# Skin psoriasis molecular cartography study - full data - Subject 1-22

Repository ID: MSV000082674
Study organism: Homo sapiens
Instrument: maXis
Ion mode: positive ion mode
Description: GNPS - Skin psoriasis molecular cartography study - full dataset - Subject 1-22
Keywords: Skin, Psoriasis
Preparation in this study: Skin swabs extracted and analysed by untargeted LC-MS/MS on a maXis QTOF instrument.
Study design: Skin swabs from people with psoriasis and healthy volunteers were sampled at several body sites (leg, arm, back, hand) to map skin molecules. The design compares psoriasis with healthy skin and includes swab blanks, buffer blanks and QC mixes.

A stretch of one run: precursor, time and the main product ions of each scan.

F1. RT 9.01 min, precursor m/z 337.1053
125.0938 24
215.8710 21
218.8664 22
254.1378 14
267.2846 39
273.1833 24
286.7942 14
295.9323 19
296.1546 19
305.0469 18
337.1033 100

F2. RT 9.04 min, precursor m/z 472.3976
80.9429 44
108.0911 57
125.0592 67
137.1348 38
143.0671 100
162.9043 42
273.2456 35
282.2738 33
295.2934 48
296.3016 33
298.2760 37
308.2216 39
309.2136 57
331.0827 52
431.3401 39
456.3744 34
457.3481 45
458.3690 37
464.7713 35
469.4043 37
470.3899 34
472.3912 41

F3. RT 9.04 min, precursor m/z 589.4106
105.0660 35
110.0447 23
147.1133 21
157.0892 24
159.1205 28
215.1821 26
256.2178 20
273.1543 22
277.2224 25
326.3072 20
369.3621 23
395.3686 86
396.3751 31
412.3539 22
413.3769 36
414.3850 34
492.3713 28
530.3287 22
540.8552 21
563.0719 23
587.4074 25
589.4130 100

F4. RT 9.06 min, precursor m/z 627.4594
111.0773 21
121.1081 27
141.1658 25
171.1042 23
176.1096 22
197.0804 31
201.1496 23
213.1252 22
251.2776 21
285.2004 21
287.1476 28
300.2567 24
341.2259 21
341.3104 30
345.1998 21
369.3237 25
397.3710 27
534.6085 23
606.7978 21
624.8682 32
625.4480 39
627.4589 100

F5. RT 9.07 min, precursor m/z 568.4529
125.0956 25
139.0714 23
139.1115 24
143.1069 29
151.1138 23
155.0269 24
167.1075 25
183.1030 24
195.0995 68
229.1726 26
277.1805 24
295.1916 100
296.1942 22
315.1531 28
358.7603 29
377.7340 29
411.3682 40
529.3492 24
545.9711 23
552.4376 23
565.9056 25
566.8707 25

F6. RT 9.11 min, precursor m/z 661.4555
97.1161 41
101.0739 36
111.0374 30
135.1121 36
161.1303 33
189.0853 34
205.1019 28
224.2129 34
239.1038 33
274.1728 33
297.2397 31
341.2992 31
387.2202 30
447.3441 29
470.3806 35
559.4072 32
605.3928 29
638.9703 34
641.4761 28
659.4418 45
659.4717 53
661.4619 100

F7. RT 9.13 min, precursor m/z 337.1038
78.8972 5
111.0771 12
111.1169 14
125.0935 12
147.1154 14
158.9622 14
169.0298 10
190.9018 9
227.0644 12
275.9694 13
321.3113 10
334.9055 6
335.1857 9
337.1056 100

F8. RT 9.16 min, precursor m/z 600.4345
89.0621 20
115.1113 49
117.0908 41
125.0944 23
139.0786 22
173.1529 100
173.1831 20
174.1541 30
175.1331 54
185.1341 21
220.0680 20
231.1971 28
232.2024 23
233.1729 29
243.1800 22
272.2017 39
289.2368 21
318.1284 21
345.2000 28
371.2367 29
407.3242 21
570.3934 20

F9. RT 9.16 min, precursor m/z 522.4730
93.0670 30
106.0812 26
115.0748 29
117.0935 25
160.0523 29
175.1324 25
177.0899 27
190.0215 23
193.1170 26
205.1933 23
227.0140 23
235.1211 28
236.1377 36
255.2991 24
270.3125 25
286.8379 22
313.3158 66
505.4391 100
507.5152 28
519.3947 44
520.4050 46
520.4636 29

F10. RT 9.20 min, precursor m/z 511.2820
99.0376 14
142.9376 100
152.0757 15
160.9512 32
161.1328 14
175.1174 19
193.1187 13
195.1347 12
211.1353 40
237.9769 11
269.1269 13
302.1714 11
346.8451 13
374.9031 18
381.3200 13
442.7893 15
469.4625 11
470.3891 14
493.4078 13
508.5789 21
509.4465 12
511.2771 14

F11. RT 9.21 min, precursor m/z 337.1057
161.0924 25
181.0855 34
190.9019 26
217.0405 28
225.1157 34
231.0210 28
287.8957 10
288.8815 17
296.1438 16
321.3199 26
333.7209 13
337.1071 100

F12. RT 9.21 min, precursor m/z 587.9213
89.0583 100
115.0746 34
117.0923 39
136.0890 49
141.0925 37
146.1238 45
149.1407 39
160.9259 37
208.0993 41
217.1958 36
253.2097 35
261.1028 43
261.9451 34
308.2940 39
330.2580 37
334.2004 39
337.1105 42
390.3206 36
442.3251 37
445.3741 34
577.4315 42
585.4342 41
